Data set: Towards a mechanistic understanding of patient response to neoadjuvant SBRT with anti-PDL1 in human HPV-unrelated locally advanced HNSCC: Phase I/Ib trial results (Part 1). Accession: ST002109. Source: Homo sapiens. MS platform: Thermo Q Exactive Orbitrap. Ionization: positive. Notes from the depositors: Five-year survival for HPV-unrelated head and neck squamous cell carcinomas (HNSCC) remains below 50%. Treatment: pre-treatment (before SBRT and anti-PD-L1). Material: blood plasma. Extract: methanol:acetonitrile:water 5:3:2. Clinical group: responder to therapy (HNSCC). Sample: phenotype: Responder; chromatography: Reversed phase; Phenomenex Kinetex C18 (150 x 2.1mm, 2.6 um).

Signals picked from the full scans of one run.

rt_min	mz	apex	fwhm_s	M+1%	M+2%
2.52	256.263	1.0e4	14	-	-
2.52	702.561	9.4e3	6	-	-
2.52	752.557	8.9e3	4	-	-
2.52	136.112	8.8e3	7	-	-
2.52	725.555	8.7e3	8	-	-
2.52	167.081	8.6e3	12	-	-
2.52	772.581	8.2e3	4	-	-
2.52	130.098	8.1e3	6	-	-
2.52	281.247	8.0e3	2	-	-
2.52	227.104	7.8e3	3	-	-
2.52	121.051	7.5e3	7	-	-
2.52	610.183	2.0e4	14	-	-
2.52	736.574	1.1e4	5	-	-
2.52	866.538	8.6e3	3	-	-
2.52	168.113	8.2e3	7	-	-
2.54	654.331	8.8e4	2	43	-
2.54	637.304	6.6e4	2	31	-
2.54	659.287	3.7e4	2	-	-
2.54	682.362	3.1e4	1	-	-
2.54	228.232	1.2e4	31	-	-
2.54	824.553	8.6e3	4	-	-
2.55	343.295	3.3e4	7	-	-
2.55	194.140	8.2e3	8	-	-
2.55	83.486	2.1e4	5	-	-
2.55	112.896	1.4e4	3	-	-
2.55	801.618	8.1e3	4	-	-
2.56	111.044	8.3e3	12	-	-
2.56	172.169	8.1e3	2	-	-
2.57	131.053	1.6e4	11	-	-
2.57	512.415	1.4e4	4	-	-
2.57	122.084	1.1e4	15	-	-
2.57	127.062	9.7e3	4	-	-
2.57	170.096	8.8e3	2	-	-
2.57	86.072	7.7e3	5	-	-
2.57	796.074	1.3e4	5	-	-
2.57	204.124	8.5e3	5	-	-
2.58	240.232	1.3e4	34	-	-
2.58	153.066	1.2e4	16	-	-
2.59	428.373	5.6e4	4	-	-
2.59	675.542	1.6e4	4	-	-
2.59	468.389	1.4e4	4	-	-
2.59	424.363	1.4e4	6	-	-
2.59	281.165	1.3e4	4	-	-
2.59	226.216	1.1e4	4	-	-
2.59	73.077	8.9e3	6	-	-
2.59	118.123	7.5e3	3	-	-
2.59	222.098	7.5e3	3	-	-
2.59	216.124	6.7e3	5	-	-
2.59	101.108	2.0e4	7	-	-
2.59	83.041	1.3e4	2	-	-
2.59	465.127	1.2e4	12	-	-
2.59	158.964	1.1e4	16	-	-
2.59	230.103	1.1e4	20	-	-
2.59	248.058	9.8e3	9	-	-
2.59	109.059	8.9e3	6	-	-
2.59	145.985	7.6e3	5	-	-
2.61	149.071	1.4e4	32	-	-
2.61	139.157	1.3e4	7	-	-
2.61	151.087	1.2e4	3	-	-
2.61	374.098	1.1e4	5	-	-
2.61	196.091	1.0e4	5	-	-
2.61	180.113	9.1e3	6	-	-
2.61	149.090	8.1e3	5	-	-
2.61	157.080	8.1e3	5	-	-
2.61	156.102	7.4e3	3	-	-
2.61	142.050	1.3e4	7	-	-
2.61	595.135	1.3e4	12	-	-
2.61	102.068	1.2e4	2	-	-
2.61	136.076	1.2e4	18	-	-
2.61	156.065	1.1e4	5	-	-
2.61	106.046	1.0e4	3	-	-
2.61	110.035	9.5e3	6	-	-
2.62	108.056	1.2e5	20	-	-
2.62	74.048	5.8e4	12	-	-
2.62	113.060	5.3e4	14	-	-
2.62	83.487	2.6e4	3	-	-
2.62	158.056	1.4e4	11	-	-
2.62	281.051	1.2e4	3	-	-
2.62	69.071	1.1e4	20	-	-
2.62	127.061	1.1e4	4	-	-
2.62	167.081	1.0e4	4	-	-
2.62	70.041	9.9e3	6	-	-
2.62	85.061	8.4e3	5	-	-
2.63	123.055	1.5e5	3	-	-
2.63	239.133	1.9e4	7	-	-
2.63	161.078	1.0e4	4	-	-
2.63	170.081	9.9e3	10	-	-
2.63	176.101	7.6e3	4	-	-
2.63	152.045	1.1e4	7	-	-
2.63	132.065	1.0e4	26	-	-
2.63	81.018	8.8e3	2	-	-
2.63	154.050	8.0e3	4	-	-
2.63	99.045	7.8e3	3	-	-
2.63	151.069	7.2e3	5	-	-
2.64	104.107	3.2e5	3	-	-
2.65	150.128	1.3e4	16	-	-
2.65	79.042	9.3e3	2	-	-
2.65	135.055	6.4e3	3	-	-
2.66	298.081	1.7e4	34	-	-
2.66	129.102	1.2e4	3	-	-
2.66	145.097	1.1e4	11	-	-
2.66	153.139	7.3e3	2	-	-
2.67	112.087	1.5e5	30	-	-
2.67	804.549	8.6e4	2	59	-
2.67	520.339	8.2e4	2	-	-
2.67	807.571	6.9e4	2	-	-
2.67	735.571	5.7e4	2	-	-
2.67	781.554	4.7e4	2	-	-
2.67	796.581	4.1e4	2	-	-
2.67	810.592	3.7e4	5	-	-
2.67	350.326	3.0e4	8	-	-
2.67	83.081	2.5e4	3	-	-
2.67	776.605	1.9e4	3	-	-
2.67	840.523	1.9e4	5	40	-
2.67	333.299	1.8e4	8	-	-
2.67	795.572	1.6e4	25	-	-
2.67	523.358	1.5e4	7	-	-
2.67	768.551	1.4e4	9	-	-
2.67	570.457	1.4e4	6	-	-
2.67	546.354	1.4e4	6	-	-
2.67	832.580	1.3e4	7	-	-
2.67	158.081	1.2e4	35	-	-
2.67	179.129	1.2e4	18	-	-
2.67	216.124	1.0e4	3	-	-
2.67	794.564	9.7e3	4	-	-
2.67	116.053	8.9e3	3	-	-
2.67	394.352	3.1e4	8	-	-
2.67	355.281	2.0e4	7	-	-
2.67	399.307	1.5e4	6	-	-
2.67	126.030	1.3e4	13	-	-
2.67	140.126	7.7e3	4	-	-
2.68	227.103	1.2e4	6	-	-
2.68	184.957	1.1e4	10	-	-
2.68	178.080	9.7e3	8	-	-
2.68	143.045	8.2e3	12	-	-
2.68	170.096	8.1e3	4	-	-
2.68	669.173	7.7e3	3	-	-
2.69	109.101	7.3e3	4	-	-
2.70	125.035	8.8e3	6	-	-
2.70	154.093	7.2e3	3	-	-
2.71	222.098	1.1e4	7	-	-
2.71	156.065	9.3e3	2	-	-
2.71	538.149	8.8e3	2	-	-
2.71	140.036	8.3e3	7	-	-
2.71	744.552	1.1e4	10	-	-
2.71	281.164	9.4e3	7	-	-
2.71	85.053	9.3e3	18	-	-
2.71	181.084	8.3e3	3	-	-
2.72	438.378	3.8e4	7	-	-
2.72	526.431	1.8e4	6	-	-
2.72	197.067	8.2e3	8	-	-
2.72	127.061	6.9e3	3	-	-
2.73	554.175	5.0e4	3	52	29
2.73	145.985	1.1e4	4	-	-
2.73	151.087	8.0e3	3	-	-
2.74	178.072	9.8e3	3	-	-
2.74	179.056	9.4e3	11	-	-
2.74	796.074	9.1e3	3	-	-
2.75	146.117	5.4e4	2	-	-
2.75	482.404	3.0e4	7	-	-
2.75	798.538	2.3e4	6	43	-
2.75	443.334	1.7e4	7	-	-
2.75	268.263	1.4e4	7	-	-
2.75	785.650	1.2e4	12	-	-
2.75	497.342	1.1e4	4	-	-
2.75	701.558	2.8e4	2	-	-
2.75	830.564	2.1e4	25	-	-
2.75	797.584	1.3e4	5	-	-
2.75	776.605	1.2e4	4	-	-
2.75	356.069	9.5e3	6	-	-
2.75	814.684	9.1e3	4	-	-
2.75	216.124	9.1e3	6	-	-
2.75	725.554	9.0e3	3	-	-
2.75	824.552	8.6e3	5	-	-
2.75	81.018	8.6e3	3	-	-
2.76	736.573	9.0e3	3	-	-
2.76	99.019	7.6e3	4	-	-
2.76	135.003	7.4e3	3	-	-
2.77	161.078	1.3e4	5	-	-
2.77	142.050	9.7e3	5	-	-
2.78	136.070	8.1e3	4	-	-
2.79	82.946	3.2e4	34	-	-
2.79	254.247	1.3e4	25	-	-
2.79	94.041	7.3e3	4	-	-
2.80	269.226	4.7e4	2	-	-
2.80	86.084	1.2e4	3	-	-
2.80	168.065	9.0e3	2	-	-
2.80	113.091	8.9e3	6	-	-
2.80	85.061	7.8e3	2	-	-
2.80	102.068	6.9e3	3	-	-
2.80	89.507	1.2e4	2	-	-
2.80	109.102	1.0e4	2	-	-
2.80	123.069	9.9e3	12	-	-
2.80	148.074	9.4e3	4	-	-
2.80	156.065	9.4e3	3	-	-
2.80	170.081	9.1e3	5	-	-
2.80	281.051	7.7e3	6	-	-
2.80	167.081	7.4e3	3	-	-
2.81	80.050	9.7e4	30	-	-
2.81	113.060	4.7e4	3	-	-
